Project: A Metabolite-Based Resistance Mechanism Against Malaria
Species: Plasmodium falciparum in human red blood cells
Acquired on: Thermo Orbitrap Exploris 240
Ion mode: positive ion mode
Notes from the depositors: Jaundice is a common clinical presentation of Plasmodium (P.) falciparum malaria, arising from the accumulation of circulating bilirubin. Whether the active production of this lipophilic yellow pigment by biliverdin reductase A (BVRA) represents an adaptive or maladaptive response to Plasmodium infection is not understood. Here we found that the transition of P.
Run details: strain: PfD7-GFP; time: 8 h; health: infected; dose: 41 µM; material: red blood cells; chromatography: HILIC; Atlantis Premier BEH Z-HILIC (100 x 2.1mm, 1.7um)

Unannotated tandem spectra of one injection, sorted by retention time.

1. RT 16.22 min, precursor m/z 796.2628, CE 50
| Product m/z | intensity |
| --- | --- |
| 84.081 | 560 |
| 86.812 | 587 |
| 107.248 | 655 |
| 110.072 | 760 |
| 216.527 | 646 |
| 228.419 | 1000 |
| 256.784 | 592 |

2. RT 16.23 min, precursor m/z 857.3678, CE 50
| Product m/z | intensity |
| --- | --- |
| 726.436 | 979 |
| 786.704 | 628 |
| 854.010 | 1000 |

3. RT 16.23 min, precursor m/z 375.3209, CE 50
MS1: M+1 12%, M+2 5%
| Product m/z | intensity |
| --- | --- |
| 64.884 | 856 |
| 72.631 | 933 |
| 92.372 | 1000 |
| 140.435 | 893 |
| 210.204 | 895 |
| 257.539 | 879 |
| 367.466 | 924 |

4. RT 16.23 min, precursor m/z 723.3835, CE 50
| Product m/z | intensity |
| --- | --- |
| 84.081 | 935 |
| 86.096 | 608 |
| 110.071 | 1000 |
| 120.081 | 493 |
| 129.103 | 319 |
| 172.861 | 297 |
| 353.196 | 316 |

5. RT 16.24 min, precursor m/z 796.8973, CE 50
| Product m/z | intensity |
| --- | --- |
| 797.016 | 1000 |
| 877.843 | 909 |
| 5003.584 | 880 |

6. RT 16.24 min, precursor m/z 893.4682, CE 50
| Product m/z | intensity |
| --- | --- |
| 458.247 | 1000 |
| 540.549 | 830 |
| 553.306 | 977 |

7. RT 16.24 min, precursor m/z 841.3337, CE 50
| Product m/z | intensity |
| --- | --- |
| 446.292 | 703 |
| 637.329 | 773 |
| 767.448 | 1000 |

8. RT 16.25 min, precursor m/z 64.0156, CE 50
| Product m/z | intensity |
| --- | --- |
| 45.431 | 931 |
| 53.344 | 1000 |
| 56.442 | 875 |
| 57.541 | 966 |

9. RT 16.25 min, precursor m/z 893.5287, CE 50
| Product m/z | intensity |
| --- | --- |
| 523.340 | 1000 |

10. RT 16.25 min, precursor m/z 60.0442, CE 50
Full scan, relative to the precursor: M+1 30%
| Product m/z | intensity |
| --- | --- |
| 42.034 | 15 |
| 43.018 | 384 |
| 60.044 | 1000 |

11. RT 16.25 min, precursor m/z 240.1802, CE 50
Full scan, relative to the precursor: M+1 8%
| Product m/z | intensity |
| --- | --- |
| 57.472 | 902 |
| 67.763 | 869 |
| 71.958 | 1000 |
| 107.417 | 808 |
| 136.827 | 860 |
| 220.326 | 980 |

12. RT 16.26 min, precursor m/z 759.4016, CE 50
| Product m/z | intensity |
| --- | --- |
| 412.406 | 1000 |

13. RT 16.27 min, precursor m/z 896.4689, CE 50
| Product m/z | intensity |
| --- | --- |
| 110.071 | 1000 |
| 120.081 | 517 |
| 129.103 | 430 |
| 136.076 | 134 |

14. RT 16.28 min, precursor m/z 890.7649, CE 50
| Product m/z | intensity |
| --- | --- |
| 767.449 | 1000 |
| 806.425 | 926 |
| 817.624 | 841 |

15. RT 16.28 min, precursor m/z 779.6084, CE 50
| Product m/z | intensity |
| --- | --- |
| 418.232 | 963 |
| 770.741 | 1000 |

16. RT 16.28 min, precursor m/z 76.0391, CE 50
| Product m/z | intensity |
| --- | --- |
| 50.007 | 565 |
| 58.608 | 565 |
| 66.619 | 630 |
| 76.040 | 1000 |

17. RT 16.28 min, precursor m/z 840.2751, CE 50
| Product m/z | intensity |
| --- | --- |
| 95.086 | 600 |
| 105.047 | 503 |
| 110.071 | 1000 |
| 132.070 | 527 |
| 315.995 | 541 |

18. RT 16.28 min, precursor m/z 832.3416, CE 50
| Product m/z | intensity |
| --- | --- |
| 110.071 | 1000 |
| 120.081 | 534 |
| 129.102 | 400 |
| 337.110 | 200 |

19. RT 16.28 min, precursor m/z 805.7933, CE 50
| Product m/z | intensity |
| --- | --- |
| 99.029 | 391 |
| 110.071 | 1000 |
| 201.684 | 258 |
| 365.059 | 307 |

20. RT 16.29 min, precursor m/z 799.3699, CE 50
| Product m/z | intensity |
| --- | --- |
| 400.905 | 785 |
| 708.346 | 1000 |

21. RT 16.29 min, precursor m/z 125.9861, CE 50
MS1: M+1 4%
| Product m/z | intensity |
| --- | --- |
| 84.960 | 774 |
| 91.054 | 449 |
| 108.044 | 1000 |

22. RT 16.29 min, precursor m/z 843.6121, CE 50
| Product m/z | intensity |
| --- | --- |
| 470.186 | 1000 |
| 488.833 | 810 |
| 600.655 | 785 |

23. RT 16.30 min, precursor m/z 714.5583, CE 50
| Product m/z | intensity |
| --- | --- |
| 771.735 | 849 |
| 809.209 | 764 |
| 841.186 | 782 |
| 1842.766 | 785 |
| 2366.418 | 948 |
| 3500.808 | 1000 |
| 5133.480 | 875 |

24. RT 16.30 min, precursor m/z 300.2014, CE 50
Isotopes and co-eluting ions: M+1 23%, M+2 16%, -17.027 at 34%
| Product m/z | intensity |
| --- | --- |
| 62.617 | 794 |
| 76.220 | 857 |
| 77.884 | 844 |
| 173.452 | 931 |
| 191.219 | 866 |
| 228.421 | 1000 |

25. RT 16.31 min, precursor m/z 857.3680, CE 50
| Product m/z | intensity |
| --- | --- |
| 682.898 | 1000 |

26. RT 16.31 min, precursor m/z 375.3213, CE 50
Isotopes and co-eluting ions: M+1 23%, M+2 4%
| Product m/z | intensity |
| --- | --- |
| 55.945 | 980 |
| 68.933 | 825 |
| 152.000 | 760 |
| 271.901 | 1000 |

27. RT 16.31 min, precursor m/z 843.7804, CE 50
| Product m/z | intensity |
| --- | --- |
| 508.210 | 564 |
| 608.824 | 574 |
| 713.552 | 494 |
| 717.025 | 576 |
| 829.425 | 572 |
| 841.237 | 1000 |

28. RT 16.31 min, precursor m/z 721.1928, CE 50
| Product m/z | intensity |
| --- | --- |
| 96.359 | 916 |
| 118.016 | 976 |
| 127.725 | 746 |
| 135.385 | 811 |
| 143.060 | 1000 |
| 150.511 | 771 |
| 228.419 | 771 |
| 442.815 | 780 |

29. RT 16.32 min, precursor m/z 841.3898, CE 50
| Product m/z | intensity |
| --- | --- |
| 561.839 | 809 |
| 767.443 | 1000 |

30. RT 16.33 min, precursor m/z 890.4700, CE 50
| Product m/z | intensity |
| --- | --- |
| 890.726 | 1000 |
| 1023.290 | 927 |
| 2430.306 | 933 |
| 5197.165 | 917 |

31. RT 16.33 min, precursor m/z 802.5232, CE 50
| Product m/z | intensity |
| --- | --- |
| 84.081 | 733 |
| 86.097 | 610 |
| 110.071 | 1000 |
| 120.081 | 542 |
| 129.102 | 488 |
| 258.112 | 283 |
| 669.051 | 313 |

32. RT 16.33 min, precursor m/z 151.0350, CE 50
| Product m/z | intensity |
| --- | --- |
| 45.034 | 1000 |
| 50.058 | 207 |
| 68.982 | 331 |

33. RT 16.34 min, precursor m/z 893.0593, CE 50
| Product m/z | intensity |
| --- | --- |
| 457.721 | 963 |
| 727.901 | 900 |
| 767.444 | 1000 |

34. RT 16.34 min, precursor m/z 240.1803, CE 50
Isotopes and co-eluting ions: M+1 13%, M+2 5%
| Product m/z | intensity |
| --- | --- |
| 74.116 | 997 |
| 140.446 | 1000 |

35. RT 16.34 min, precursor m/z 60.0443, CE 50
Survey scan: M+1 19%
| Product m/z | intensity |
| --- | --- |
| 42.001 | 8 |
| 42.034 | 23 |
| 43.018 | 377 |
| 60.044 | 1000 |

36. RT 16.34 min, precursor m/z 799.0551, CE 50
| Product m/z | intensity |
| --- | --- |
| 933.659 | 855 |
| 1093.408 | 903 |
| 1488.251 | 875 |
| 2876.264 | 1000 |

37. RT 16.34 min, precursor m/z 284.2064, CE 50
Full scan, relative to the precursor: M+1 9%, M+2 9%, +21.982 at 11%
| Product m/z | intensity |
| --- | --- |
| 52.268 | 1000 |
| 53.264 | 844 |
| 81.605 | 941 |
| 198.682 | 943 |

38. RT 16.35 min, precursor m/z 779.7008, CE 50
| Product m/z | intensity |
| --- | --- |
| 845.094 | 961 |
| 4769.166 | 1000 |

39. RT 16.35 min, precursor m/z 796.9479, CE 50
| Product m/z | intensity |
| --- | --- |
| 484.804 | 1000 |

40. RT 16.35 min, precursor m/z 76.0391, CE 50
| Product m/z | intensity |
| --- | --- |
| 42.420 | 383 |
| 42.565 | 423 |
| 47.385 | 469 |
| 55.109 | 492 |
| 76.040 | 1000 |

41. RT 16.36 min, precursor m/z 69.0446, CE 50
| Product m/z | intensity |
| --- | --- |
| 63.102 | 133 |
| 69.045 | 1000 |

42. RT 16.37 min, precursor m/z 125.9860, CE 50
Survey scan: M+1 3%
| Product m/z | intensity |
| --- | --- |
| 69.760 | 477 |
| 84.960 | 782 |
| 96.198 | 521 |
| 105.444 | 654 |
| 108.044 | 1000 |

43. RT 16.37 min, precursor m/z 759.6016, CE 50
| Product m/z | intensity |
| --- | --- |
| 477.260 | 1000 |

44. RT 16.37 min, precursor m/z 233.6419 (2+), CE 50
| Product m/z | intensity |
| --- | --- |
| 58.381 | 318 |
| 69.555 | 338 |
| 84.081 | 1000 |
| 94.418 | 310 |
| 108.006 | 336 |
| 126.078 | 352 |
| 327.415 | 329 |

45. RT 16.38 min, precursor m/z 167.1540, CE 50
| Product m/z | intensity |
| --- | --- |
| 62.984 | 90 |
| 84.960 | 1000 |
| 125.987 | 180 |
| 167.155 | 357 |

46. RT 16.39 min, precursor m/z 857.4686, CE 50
| Product m/z | intensity |
| --- | --- |
| 441.543 | 481 |
| 725.923 | 738 |
| 726.435 | 1000 |
| 789.979 | 952 |
| 790.483 | 761 |

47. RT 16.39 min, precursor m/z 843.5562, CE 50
| Product m/z | intensity |
| --- | --- |
| 400.165 | 575 |
| 411.953 | 549 |
| 423.125 | 604 |
| 457.021 | 536 |
| 494.688 | 609 |
| 552.202 | 511 |
| 559.223 | 563 |
| 590.104 | 500 |
| 704.392 | 592 |
| 740.443 | 578 |
| 777.074 | 530 |
| 796.935 | 603 |
| 809.447 | 676 |
| 843.563 | 1000 |

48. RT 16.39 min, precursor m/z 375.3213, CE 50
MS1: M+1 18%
| Product m/z | intensity |
| --- | --- |
| 53.058 | 925 |
| 62.887 | 837 |
| 62.989 | 861 |
| 73.016 | 815 |
| 77.111 | 1000 |
| 89.023 | 896 |
| 94.075 | 841 |
| 112.116 | 944 |
| 167.872 | 913 |
| 179.211 | 998 |
| 190.174 | 900 |
| 198.990 | 934 |
| 289.738 | 966 |
| 338.129 | 882 |

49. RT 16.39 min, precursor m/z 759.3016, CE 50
| Product m/z | intensity |
| --- | --- |
| 415.006 | 891 |
| 649.651 | 924 |
| 670.136 | 1000 |

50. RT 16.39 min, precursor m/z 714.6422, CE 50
| Product m/z | intensity |
| --- | --- |
| 408.237 | 827 |
| 414.198 | 791 |
| 424.986 | 845 |
| 470.441 | 667 |
| 477.537 | 625 |
| 484.307 | 731 |
| 499.331 | 812 |
| 569.361 | 687 |
| 575.298 | 668 |
| 584.372 | 925 |
| 625.317 | 708 |
| 683.541 | 1000 |
| 703.743 | 893 |

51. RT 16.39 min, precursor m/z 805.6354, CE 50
| Product m/z | intensity |
| --- | --- |
| 86.096 | 508 |
| 110.071 | 1000 |
| 120.081 | 479 |
| 243.775 | 308 |

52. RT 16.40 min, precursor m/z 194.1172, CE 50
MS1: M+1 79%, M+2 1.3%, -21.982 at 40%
| Product m/z | intensity |
| --- | --- |
| 58.065 | 272 |
| 107.049 | 179 |
| 135.044 | 1000 |
| 158.929 | 70 |
| 194.117 | 625 |

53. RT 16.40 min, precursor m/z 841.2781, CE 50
| Product m/z | intensity |
| --- | --- |
| 654.357 | 1000 |
| 767.453 | 860 |

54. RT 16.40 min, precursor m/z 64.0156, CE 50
| Product m/z | intensity |
| --- | --- |
| 42.211 | 1000 |

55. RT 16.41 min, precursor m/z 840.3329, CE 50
| Product m/z | intensity |
| --- | --- |
| 110.071 | 1000 |
| 120.081 | 457 |
| 129.103 | 338 |
| 424.934 | 390 |
| 731.006 | 400 |

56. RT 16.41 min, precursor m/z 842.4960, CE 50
| Product m/z | intensity |
| --- | --- |
| 110.071 | 1000 |
| 120.080 | 335 |
| 129.103 | 281 |
| 209.103 | 181 |

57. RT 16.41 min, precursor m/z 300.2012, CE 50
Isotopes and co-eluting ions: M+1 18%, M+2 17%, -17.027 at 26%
| Product m/z | intensity |
| --- | --- |
| 52.504 | 940 |
| 56.281 | 831 |
| 121.715 | 804 |
| 130.480 | 978 |
| 152.772 | 921 |
| 205.495 | 932 |
| 266.618 | 1000 |

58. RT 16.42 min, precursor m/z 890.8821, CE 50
| Product m/z | intensity |
| --- | --- |
| 749.446 | 1000 |

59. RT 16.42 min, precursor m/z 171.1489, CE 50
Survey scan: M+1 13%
| Product m/z | intensity |
| --- | --- |
| 46.065 | 1000 |
| 72.044 | 958 |
| 89.071 | 727 |
| 171.151 | 556 |

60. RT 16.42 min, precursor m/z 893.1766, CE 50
| Product m/z | intensity |
| --- | --- |
| 409.789 | 1000 |
| 563.007 | 894 |

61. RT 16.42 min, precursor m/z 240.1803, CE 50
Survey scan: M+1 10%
| Product m/z | intensity |
| --- | --- |
| 89.048 | 923 |
| 99.000 | 869 |
| 119.117 | 864 |
| 119.916 | 985 |
| 159.194 | 1000 |
| 236.893 | 968 |

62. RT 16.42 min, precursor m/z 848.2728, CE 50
| Product m/z | intensity |
| --- | --- |
| 110.071 | 1000 |
| 162.850 | 251 |
| 307.955 | 270 |
| 318.124 | 237 |
| 683.764 | 305 |

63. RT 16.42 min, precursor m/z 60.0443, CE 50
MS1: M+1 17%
| Product m/z | intensity |
| --- | --- |
| 42.034 | 23 |
| 43.018 | 344 |
| 44.050 | 12 |
| 60.044 | 1000 |

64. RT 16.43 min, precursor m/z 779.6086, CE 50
| Product m/z | intensity |
| --- | --- |
| 423.444 | 818 |
| 716.337 | 1000 |

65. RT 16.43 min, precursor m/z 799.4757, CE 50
| Product m/z | intensity |
| --- | --- |
| 449.934 | 1000 |

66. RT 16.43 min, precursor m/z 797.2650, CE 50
| Product m/z | intensity |
| --- | --- |
| 794.842 | 1000 |

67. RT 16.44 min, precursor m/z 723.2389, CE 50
| Product m/z | intensity |
| --- | --- |
| 84.081 | 790 |
| 86.096 | 674 |
| 98.956 | 335 |
| 110.071 | 1000 |
| 129.102 | 639 |
| 368.684 | 353 |
| 492.322 | 381 |
| 536.526 | 398 |
| 623.420 | 387 |

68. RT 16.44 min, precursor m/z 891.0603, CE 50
| Product m/z | intensity |
| --- | --- |
| 434.817 | 816 |
| 454.129 | 1000 |
| 666.900 | 943 |
| 798.455 | 985 |

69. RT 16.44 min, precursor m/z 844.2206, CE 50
| Product m/z | intensity |
| --- | --- |
| 843.730 | 1000 |
| 1171.953 | 816 |
| 2246.695 | 952 |

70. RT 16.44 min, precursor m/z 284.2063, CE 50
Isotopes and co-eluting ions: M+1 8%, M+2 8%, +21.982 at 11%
| Product m/z | intensity |
| --- | --- |
| 76.112 | 860 |
| 92.525 | 978 |
| 109.900 | 756 |
| 141.444 | 767 |
| 169.133 | 739 |
| 228.430 | 1000 |

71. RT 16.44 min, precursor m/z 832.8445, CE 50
| Product m/z | intensity |
| --- | --- |
| 110.071 | 1000 |
| 120.081 | 386 |
| 129.103 | 308 |
| 208.084 | 294 |

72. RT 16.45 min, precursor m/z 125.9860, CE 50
| Product m/z | intensity |
| --- | --- |
| 58.038 | 458 |
| 84.960 | 1000 |
| 108.044 | 880 |

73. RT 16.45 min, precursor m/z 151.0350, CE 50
| Product m/z | intensity |
| --- | --- |
| 45.034 | 1000 |
| 68.983 | 237 |
| 69.988 | 256 |
| 82.014 | 300 |
| 128.020 | 361 |

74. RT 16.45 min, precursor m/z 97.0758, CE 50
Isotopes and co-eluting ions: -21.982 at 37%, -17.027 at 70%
| Product m/z | intensity |
| --- | --- |
| 44.876 | 135 |
| 55.047 | 115 |
| 63.552 | 123 |
| 85.288 | 107 |
| 91.714 | 124 |
| 97.076 | 1000 |

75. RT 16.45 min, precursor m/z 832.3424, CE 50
| Product m/z | intensity |
| --- | --- |
| 110.071 | 1000 |
| 120.081 | 841 |
| 129.102 | 835 |
| 185.131 | 332 |
| 323.769 | 359 |
| 797.969 | 421 |

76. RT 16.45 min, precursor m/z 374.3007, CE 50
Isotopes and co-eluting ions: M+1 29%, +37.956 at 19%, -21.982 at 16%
| Product m/z | intensity |
| --- | --- |
| 53.676 | 727 |
| 75.671 | 808 |
| 82.752 | 740 |
| 94.151 | 777 |
| 190.945 | 759 |
| 272.999 | 1000 |

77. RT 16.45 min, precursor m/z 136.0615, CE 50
| Product m/z | intensity |
| --- | --- |
| 52.644 | 103 |
| 56.101 | 108 |
| 57.323 | 137 |
| 69.137 | 89 |
| 70.576 | 88 |
| 71.751 | 84 |
| 86.503 | 83 |
| 129.801 | 87 |
| 136.062 | 1000 |

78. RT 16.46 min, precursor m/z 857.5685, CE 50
| Product m/z | intensity |
| --- | --- |
| 749.174 | 1000 |

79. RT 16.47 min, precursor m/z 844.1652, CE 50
| Product m/z | intensity |
| --- | --- |
| 654.365 | 901 |
| 775.434 | 1000 |

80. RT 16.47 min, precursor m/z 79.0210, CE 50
| Product m/z | intensity |
| --- | --- |
| 63.998 | 178 |
| 79.021 | 1000 |

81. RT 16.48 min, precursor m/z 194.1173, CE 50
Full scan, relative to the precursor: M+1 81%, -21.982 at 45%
| Product m/z | intensity |
| --- | --- |
| 58.065 | 224 |
| 107.049 | 261 |
| 135.044 | 1000 |
| 194.118 | 558 |

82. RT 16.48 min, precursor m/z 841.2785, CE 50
| Product m/z | intensity |
| --- | --- |
| 494.998 | 779 |
| 565.375 | 853 |
| 836.732 | 1000 |

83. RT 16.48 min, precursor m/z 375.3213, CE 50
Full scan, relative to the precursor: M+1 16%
| Product m/z | intensity |
| --- | --- |
| 64.094 | 744 |
| 132.990 | 760 |
| 296.135 | 1000 |
| 341.135 | 810 |

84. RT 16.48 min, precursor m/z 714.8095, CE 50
| Product m/z | intensity |
| --- | --- |
| 725.916 | 989 |
| 1144.209 | 840 |
| 1279.225 | 1000 |

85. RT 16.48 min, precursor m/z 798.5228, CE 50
| Product m/z | intensity |
| --- | --- |
| 84.081 | 556 |
| 86.096 | 468 |
| 110.071 | 1000 |
| 120.080 | 321 |
| 129.102 | 255 |

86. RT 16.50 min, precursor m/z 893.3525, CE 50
| Product m/z | intensity |
| --- | --- |
| 854.735 | 1000 |

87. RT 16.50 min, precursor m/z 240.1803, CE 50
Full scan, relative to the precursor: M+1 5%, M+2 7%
| Product m/z | intensity |
| --- | --- |
| 66.826 | 888 |
| 70.301 | 853 |
| 119.957 | 1000 |
| 146.237 | 939 |

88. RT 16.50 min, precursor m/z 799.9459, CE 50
| Product m/z | intensity |
| --- | --- |
| 505.321 | 858 |
| 654.361 | 957 |
| 735.764 | 1000 |
| 756.387 | 910 |

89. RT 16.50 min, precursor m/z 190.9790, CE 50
| Product m/z | intensity |
| --- | --- |
| 53.660 | 964 |
| 70.568 | 1000 |

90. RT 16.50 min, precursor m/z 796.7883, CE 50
| Product m/z | intensity |
| --- | --- |
| 411.007 | 883 |
| 505.481 | 1000 |

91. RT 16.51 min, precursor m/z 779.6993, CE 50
| Product m/z | intensity |
| --- | --- |
| 769.217 | 1000 |
